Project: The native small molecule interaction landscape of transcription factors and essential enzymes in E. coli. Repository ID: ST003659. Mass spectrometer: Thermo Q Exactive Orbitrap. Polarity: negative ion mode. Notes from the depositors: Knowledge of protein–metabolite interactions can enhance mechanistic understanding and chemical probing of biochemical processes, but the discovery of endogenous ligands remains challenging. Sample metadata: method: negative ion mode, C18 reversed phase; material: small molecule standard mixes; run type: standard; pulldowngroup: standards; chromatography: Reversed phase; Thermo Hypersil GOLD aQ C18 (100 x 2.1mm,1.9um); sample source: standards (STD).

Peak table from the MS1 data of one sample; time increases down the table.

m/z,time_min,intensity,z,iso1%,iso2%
162.019,2.37,1.7e4,-,-,-
370.877,2.37,1.1e4,-,-,-
554.792,2.37,1.1e4,-,-,-
185.081,2.39,1.4e4,-,-,-
362.886,2.39,1.0e4,-,-,-
494.843,2.39,9.9e3,-,-,-
386.854,2.39,9.3e3,-,-,-
252.901,2.41,8.1e4,-,-,-
396.839,2.41,2.8e4,-,-,-
210.900,2.41,2.6e4,-,-,-
221.932,2.41,1.5e4,-,-,-
380.861,2.41,1.5e4,-,-,-
314.886,2.41,1.5e4,-,-,-
520.823,2.41,1.3e4,-,-,-
594.753,2.41,1.2e4,-,-,-
344.893,2.41,1.2e4,-,-,-
344.912,2.41,1.2e4,-,-,-
214.909,2.41,1.2e4,-,-,-
444.856,2.41,1.2e4,-,-,-
196.979,2.41,1.2e4,-,-,-
432.822,2.41,1.0e4,-,-,-
365.904,2.41,9.5e3,-,-,-
326.869,2.42,5.4e4,-,-,-
296.893,2.42,4.2e4,-,-,-
312.890,2.42,3.4e4,-,-,-
461.837,2.42,1.4e4,-,-,-
213.015,2.42,1.3e4,-,-,-
464.831,2.42,1.2e4,-,-,-
286.906,2.42,1.1e4,-,-,-
352.848,2.42,1.0e4,-,-,-
280.998,2.44,7.2e4,-,-,-
253.003,2.44,4.6e4,-,-,-
205.952,2.44,2.5e4,-,-,-
540.761,2.44,2.0e4,-,-,-
466.845,2.44,1.5e4,-,-,-
398.854,2.44,1.4e4,-,-,-
263.943,2.44,1.3e4,-,-,-
263.911,2.44,1.3e4,-,-,-
240.891,2.44,1.1e4,-,-,-
424.855,2.44,1.1e4,-,-,-
420.823,2.44,1.0e4,-,-,-
442.842,2.44,9.8e3,-,-,-
342.880,2.46,1.3e4,-,-,-
370.093,2.48,7.7e4,-,-,-
374.221,2.48,1.8e4,-,-,-
464.008,2.50,3.7e4,-,-,-
507.996,2.50,2.0e4,-,-,-
480.002,2.50,1.7e4,-,-,-
258.048,2.50,1.6e4,-,-,-
244.104,2.52,1.1e5,-,-,-
418.034,2.52,1.0e5,-,-,-
374.062,2.52,9.6e4,1,23,39
338.059,2.52,9.5e4,-,-,-
348.065,2.52,9.0e4,-,-,-
346.067,2.52,8.9e4,-,-,-
411.108,2.52,8.2e4,-,-,-
320.070,2.52,7.8e4,-,-,-
322.081,2.52,7.2e4,-,-,-
318.072,2.52,6.5e4,-,-,-
306.055,2.52,5.5e4,-,-,-
258.066,2.52,5.5e4,-,-,-
373.202,2.52,5.2e4,-,-,-
294.087,2.52,5.0e4,-,-,-
402.057,2.52,5.0e4,-,-,-
324.079,2.52,5.0e4,-,-,-
401.197,2.52,4.5e4,-,-,-
216.109,2.52,4.4e4,-,-,-
436.013,2.52,4.3e4,-,-,-
448.030,2.52,3.8e4,-,-,-
420.035,2.52,3.8e4,-,-,-
476.025,2.52,3.7e4,-,-,-
492.003,2.52,3.6e4,-,-,-
360.083,2.52,3.5e4,-,-,-
366.021,2.52,3.3e4,-,-,-
332.088,2.52,3.1e4,-,-,-
394.017,2.52,3.1e4,-,-,-
519.997,2.52,2.8e4,-,-,-
504.020,2.52,2.8e4,-,-,-
276.076,2.52,2.8e4,-,-,-
352.075,2.52,2.7e4,-,-,-
278.048,2.52,2.5e4,-,-,-
489.986,2.52,2.5e4,-,-,-
523.975,2.52,2.3e4,-,-,-
304.093,2.52,2.3e4,-,-,-
422.033,2.52,2.3e4,-,-,-
404.055,2.52,2.2e4,-,-,-
334.086,2.52,2.2e4,-,-,-
495.980,2.52,2.1e4,-,-,-
450.027,2.52,2.1e4,-,-,-
394.038,2.52,2.0e4,-,-,-
408.018,2.52,2.0e4,-,-,-
250.053,2.52,2.0e4,-,-,-
230.071,2.52,1.8e4,-,-,-
396.049,2.52,1.7e4,-,-,-
475.164,2.52,1.7e4,-,-,-
424.045,2.52,1.6e4,-,-,-
380.037,2.52,1.5e4,-,-,-
350.044,2.52,1.5e4,-,-,-
481.999,2.52,1.5e4,-,-,-
380.078,2.54,3.7e4,-,-,-
233.154,2.54,1.4e4,-,-,-
300.099,2.55,3.8e4,-,-,-
206.009,2.55,3.1e4,-,-,-
183.102,2.55,2.7e4,-,-,-
157.122,2.55,2.5e4,-,-,-
411.855,2.55,1.7e4,-,-,-
201.113,2.55,1.4e4,-,-,-
301.091,2.55,1.2e4,-,-,-
324.939,2.57,1.8e4,-,-,-
283.929,2.57,1.6e4,-,-,-
279.921,2.57,1.5e4,-,-,-
274.058,2.59,4.2e4,-,-,-
344.114,2.59,3.3e4,-,-,-
254.897,2.61,2.1e4,-,-,-
314.901,2.61,1.9e4,-,-,-
508.839,2.61,1.7e4,-,-,-
277.002,2.62,8.0e4,-,-,-
247.009,2.62,7.5e4,-,-,-
236.923,2.62,6.6e4,-,-,-
150.937,2.62,5.1e4,-,-,-
454.811,2.62,2.9e4,-,-,-
263.943,2.62,2.8e4,-,-,-
310.892,2.62,2.7e4,-,-,-
568.755,2.62,2.2e4,-,-,-
414.846,2.62,2.1e4,-,-,-
680.740,2.62,2.1e4,-,-,-
572.784,2.62,2.0e4,-,-,-
470.787,2.62,1.9e4,-,-,-
504.863,2.62,1.9e4,-,-,-
540.828,2.62,1.9e4,-,-,-
432.839,2.62,1.8e4,-,-,-
368.852,2.62,1.8e4,-,-,-
181.966,2.62,1.7e4,-,-,-
250.913,2.62,1.6e4,-,-,-
256.910,2.64,7.1e4,-,-,-
238.921,2.64,5.4e4,-,-,-
494.790,2.64,3.3e4,-,-,-
372.856,2.64,3.2e4,-,-,-
620.806,2.64,2.5e4,-,-,-
330.879,2.64,2.3e4,-,-,-
518.824,2.64,2.3e4,-,-,-
371.153,2.64,2.3e4,-,-,-
492.827,2.64,2.1e4,-,-,-
345.155,2.64,2.1e4,-,-,-
410.822,2.64,2.0e4,-,-,-
259.119,2.64,1.9e4,-,-,-
167.034,2.64,1.8e4,-,-,-
252.937,2.64,1.5e4,-,-,-
344.893,2.66,2.3e4,-,-,-
412.816,2.66,1.9e4,-,-,-
339.919,2.66,1.8e4,-,-,-
426.814,2.66,1.7e4,-,-,-
273.134,2.67,3.2e4,-,-,-
266.939,2.67,2.3e4,-,-,-
384.874,2.67,2.0e4,-,-,-
358.874,2.67,1.7e4,-,-,-
351.051,2.69,5.3e4,-,-,-
522.784,2.71,4.6e4,-,-,-
256.236,2.71,2.2e4,-,-,-
264.934,2.71,1.9e4,-,-,-
171.138,2.71,1.7e4,-,-,-
378.898,2.73,3.8e4,-,-,-
307.916,2.73,3.5e4,-,-,-
398.870,2.73,2.0e4,-,-,-
372.874,2.73,1.7e4,-,-,-
333.062,2.74,9.7e4,-,-,-
302.043,2.74,7.9e4,-,-,-
335.040,2.74,4.9e4,-,-,-
414.830,2.74,4.6e4,-,-,-
385.996,2.74,4.3e4,-,-,-
177.018,2.74,4.1e4,-,-,-
178.998,2.74,3.0e4,-,-,-
387.003,2.74,2.3e4,-,-,-
252.923,2.74,2.0e4,-,-,-
444.856,2.74,1.7e4,-,-,-
275.056,2.76,5.4e4,-,-,-
231.066,2.76,3.8e4,-,-,-
331.046,2.76,2.3e4,-,-,-
227.034,2.76,1.6e4,-,-,-
294.897,2.78,9.8e4,-,-,-
217.050,2.78,3.6e4,-,-,-
538.763,2.78,3.0e4,-,-,-
356.897,2.78,2.1e4,-,-,-
464.831,2.78,1.8e4,-,-,-
423.840,2.78,1.5e4,-,-,-
233.947,2.80,5.0e4,-,-,-
264.941,2.80,4.0e4,-,-,-
354.880,2.80,2.7e4,-,-,-
271.119,2.80,2.3e4,-,-,-
379.046,2.81,4.9e4,-,-,-
241.072,2.81,3.4e4,-,-,-
159.102,2.81,2.8e4,-,-,-
367.882,2.81,2.8e4,-,-,-
288.917,2.81,2.2e4,-,-,-
518.824,2.81,1.8e4,-,-,-
279.920,2.81,1.6e4,-,-,-
490.177,2.81,1.5e4,-,-,-
236.019,2.83,3.4e4,-,-,-
180.965,2.85,1.0e5,-,-,-
302.103,2.85,3.0e4,-,-,-
